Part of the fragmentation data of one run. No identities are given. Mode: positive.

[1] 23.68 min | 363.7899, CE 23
++++, over 70%: 70.9362, 337.9286.

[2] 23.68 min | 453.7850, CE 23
++++, over 70%: 202.0892. +++, 30 to 70%: 67.8966, 147.1495, 225.1799, 263.1532, 264.7899, 402.1875, 439.2832.

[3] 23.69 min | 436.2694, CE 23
++++, over 70%: 51.0189, 77.8937, 94.0448, 189.1423, 204.1925, 249.9311, 386.2607, 400.6853, 422.1206.

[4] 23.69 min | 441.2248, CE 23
++++, over 70%: 441.2247. +, up to 10%: 122.9939, 228.9651, 278.0631, 346.3174.

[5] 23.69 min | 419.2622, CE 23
++++, over 70%: 97.9688, 161.9983, 295.8239, 335.0571, 339.0015.

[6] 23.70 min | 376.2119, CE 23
++++, over 70%: 73.0078, 93.0824, 96.9689, 171.1008, 215.0738, 255.9417, 279.0537, 341.2054.

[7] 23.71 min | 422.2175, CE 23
++++, over 70%: 63.9171, 137.9999, 228.9639, 368.8320.

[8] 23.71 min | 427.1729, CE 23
++++, over 70%: 427.1717. ++, 10 to 30%: 82.1068, 87.0309, 219.0526, 250.1729, 253.8579, 265.2531, 271.7407, 304.3102, 311.1447, 344.9589.

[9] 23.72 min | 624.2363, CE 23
++++, over 70%: 202.0892. +++, 30 to 70%: 70.0771, 152.0747, 176.8331, 190.0986, 279.3345, 363.8473.

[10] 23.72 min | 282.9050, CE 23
++++, over 70%: 65.9960, 76.0403, 90.9597, 94.0950, 108.0333, 223.9619.

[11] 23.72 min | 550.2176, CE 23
++++, over 70%: 88.9783, 202.0658, 202.0893. +++, 30 to 70%: 109.9543, 130.8264, 244.8470, 270.9243, 284.9214, 310.8167, 442.2711.

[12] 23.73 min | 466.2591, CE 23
++++, over 70%: 51.3281, 53.2246, 61.9047, 66.8144, 88.9782, 90.7611, 101.2880, 101.7130, 102.5163, 110.5391, 162.4550, 350.5121, 437.5710.

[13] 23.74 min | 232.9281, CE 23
++++, over 70%: 70.0021, 78.9992, 80.0516, 105.0069, 111.1107, 123.0690, 163.1835, 228.0312.

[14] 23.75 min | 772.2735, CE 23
++++, over 70%: 202.0893. +++, 30 to 70%: 116.8705, 139.0118, 153.8887, 228.9694, 239.0947, 477.8889, 505.9761, 625.8927, 631.6129, 726.8906.

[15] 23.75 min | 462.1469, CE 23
++++, over 70%: 202.0892. +++, 30 to 70%: 133.1626, 234.7890, 340.6920, 405.4720.

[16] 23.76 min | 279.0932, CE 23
++++, over 70%: 279.0933. ++, 10 to 30%: 228.9627. +, up to 10%: 115.1168, 129.1000, 207.1122, 227.1771, 277.1466.

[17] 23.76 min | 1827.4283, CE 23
++++, over 70%: 228.9714. +++, 30 to 70%: 166.6891, 272.8210, 304.8029, 451.2278, 1026.4276, 1081.1051. ++, 10 to 30%: 647.8772.

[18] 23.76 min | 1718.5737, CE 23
++++, over 70%: 228.9698. +++, 30 to 70%: 228.9564, 311.2472, 321.0175, 425.6510, 566.9407, 749.5612, 778.3215. ++, 10 to 30%: 209.3288, 497.0965.

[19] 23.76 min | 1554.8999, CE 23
++++, over 70%: 155.5351, 167.5101, 185.3286, 262.0034, 328.0666, 476.3895, 557.2747, 1157.4866.

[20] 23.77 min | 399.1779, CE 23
++++, over 70%: 399.1774. +, up to 10%: 63.0585, 79.0855, 111.0341, 141.0993, 149.1173, 163.2051, 246.8784, 251.2785.

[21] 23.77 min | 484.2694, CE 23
++++, over 70%: 484.2758. +++, 30 to 70%: 52.9918, 139.1119, 400.1658, 478.5430.

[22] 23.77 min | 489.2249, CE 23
++++, over 70%: 489.2243. +, up to 10%: 56.9810, 71.8798, 101.9237, 167.0116, 190.0681, 228.9542, 246.7746, 273.0740, 400.9862.

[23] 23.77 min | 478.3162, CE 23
++++, over 70%: 202.0894. +++, 30 to 70%: 73.9012, 140.9326, 205.9819, 293.3133.

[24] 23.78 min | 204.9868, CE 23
++++, over 70%: 204.9869. ++, 10 to 30%: 69.0535, 107.0951, 202.0893.

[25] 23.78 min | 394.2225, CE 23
++++, over 70%: 122.0176, 156.1922, 199.1960. +++, 30 to 70%: 90.8900, 124.9400, 164.9193.

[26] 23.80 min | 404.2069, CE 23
++++, over 70%: 68.0588, 72.9534, 82.9590, 148.0082, 338.9754, 371.9173, 400.9229.

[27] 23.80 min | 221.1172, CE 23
++++, over 70%: 221.1170. +++, 30 to 70%: 90.9767. ++, 10 to 30%: 202.0894. +, up to 10%: 57.0074, 70.9464, 79.1049, 84.0370, 98.0264, 181.9951.

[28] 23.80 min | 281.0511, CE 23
++++, over 70%: 281.0512. +++, 30 to 70%: 111.0211, 149.8149, 168.1926, 173.8316, 202.0894. ++, 10 to 30%: 64.0629, 201.9118.

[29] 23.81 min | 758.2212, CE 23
++++, over 70%: 299.0615. +++, 30 to 70%: 281.0504, 355.0703, 359.0284, 415.0367, 429.0884, 503.1078. ++, 10 to 30%: 149.0449, 221.0836, 225.0428, 239.0955, 341.0197. +, up to 10%: 80.9479, 85.0564, 152.8631, 184.8553, 223.0634, 270.1581, 295.1047, 299.0815, 449.1201, 475.0014, 758.2189.

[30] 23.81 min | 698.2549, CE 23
++++, over 70%: 239.0952. +++, 30 to 70%: 304.9844, 441.2657, 443.4877, 443.8643, 462.1660, 467.2945, 616.8354.

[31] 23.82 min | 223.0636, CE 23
++++, over 70%: 223.0637. ++, 10 to 30%: 54.0159, 55.0496, 59.9685, 93.0261, 218.8286.

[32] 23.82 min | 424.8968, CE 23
++++, over 70%: 56.0201, 74.8820.

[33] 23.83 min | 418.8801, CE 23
++++, over 70%: 202.0893. +++, 30 to 70%: 54.2866, 61.6405, 83.4727, 89.4089, 182.6611, 189.4426, 221.5808, 240.9990, 285.9755.

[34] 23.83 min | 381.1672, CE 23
++++, over 70%: 381.1668. ++, 10 to 30%: 202.0896. +, up to 10%: 58.0573, 61.8914, 77.0887, 105.9178, 124.8286, 143.9741, 169.1926, 172.8610.

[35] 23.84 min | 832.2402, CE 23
++++, over 70%: 355.0698. ++, 10 to 30%: 221.0846, 239.0947, 281.0517, 299.0627, 429.0878. +, up to 10%: 87.0331, 120.9078, 174.9950, 304.0952, 355.2291, 424.1746, 560.4727.

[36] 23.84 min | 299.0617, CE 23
++++, over 70%: 202.0893. +++, 30 to 70%: 65.9090, 72.0121, 75.9215, 77.8871, 225.1282, 228.9658, 250.8446, 299.0608.

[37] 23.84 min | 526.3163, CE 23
++++, over 70%: 228.9720. +++, 30 to 70%: 124.1382, 508.6825. ++, 10 to 30%: 94.0480, 116.9547, 210.0935, 266.3283.

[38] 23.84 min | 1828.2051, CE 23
++++, over 70%: 182.8599, 190.6168, 217.1825, 237.9203, 296.8550, 310.7989, 574.1470, 1092.6511, 1128.0345, 1164.4447, 1234.1803, 1459.6349. +++, 30 to 70%: 221.6854, 294.5608.

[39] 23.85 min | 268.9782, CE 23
++++, over 70%: 202.0894. +++, 30 to 70%: 73.0482, 76.0998, 79.8700, 88.9782, 92.8793, 199.8289, 222.2692, 235.1262.

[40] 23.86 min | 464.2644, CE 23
++++, over 70%: 228.9692, 396.9520. +++, 30 to 70%: 62.9841, 75.9375, 111.9017, 132.0224, 388.0140.

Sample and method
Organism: Homo sapiens
Acquired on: Thermo Orbitrap Exploris 240
Treatment: mock infection
Strain: HFF-hTERT fibroblasts
Material: cultured fibroblast cells
Time: 24 hours post infection
Run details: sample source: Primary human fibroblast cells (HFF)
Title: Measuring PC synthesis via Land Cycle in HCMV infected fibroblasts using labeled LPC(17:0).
